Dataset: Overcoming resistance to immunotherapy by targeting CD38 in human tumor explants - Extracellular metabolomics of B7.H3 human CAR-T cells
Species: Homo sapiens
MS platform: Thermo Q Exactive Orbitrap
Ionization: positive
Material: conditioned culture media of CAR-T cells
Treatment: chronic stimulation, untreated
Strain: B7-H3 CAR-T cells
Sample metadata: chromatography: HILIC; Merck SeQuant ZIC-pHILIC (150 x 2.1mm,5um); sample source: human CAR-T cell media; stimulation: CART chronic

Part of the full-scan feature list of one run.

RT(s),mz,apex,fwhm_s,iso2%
627,235.057,3.8e5,15,-
627,307.161,3.1e5,20,-
627,126.066,2.7e5,37,-
627,337.000,2.7e5,12,-
628,132.066,2.5e6,32,-
628,146.980,4.3e5,76,-
628,226.180,2.6e5,35,-
630,192.050,2.2e6,12,5
630,233.027,1.2e6,10,-
630,292.142,1.1e6,75,-
630,317.146,8.9e5,15,-
630,120.011,7.0e5,3,-
630,174.040,5.9e5,10,-
630,236.077,5.8e5,28,-
630,166.086,5.4e5,100,-
630,289.151,4.6e5,13,-
630,332.045,4.3e5,16,-
630,120.081,4.0e5,83,-
630,318.129,3.9e5,14,-
630,428.084,3.4e5,12,-
630,218.066,3.0e5,35,-
630,442.100,3.0e5,12,-
630,309.166,2.8e5,24,-
630,425.073,2.3e5,7,-
631,231.098,1.8e6,12,-
631,275.087,8.9e5,9,-
631,215.114,4.6e5,13,-
631,150.058,3.5e5,59,-
631,294.155,2.7e5,32,-
631,154.086,2.5e5,68,-
631,333.140,2.3e5,12,-
632,300.645,1.4e6,51,-
632,202.180,4.8e5,144,-
632,335.037,2.4e5,9,-
633,194.118,6.6e5,156,-
633,177.999,5.3e5,12,-
633,271.027,3.7e5,9,-
633,228.062,3.6e5,10,-
633,261.156,3.4e5,6,-
633,304.027,3.0e5,8,-
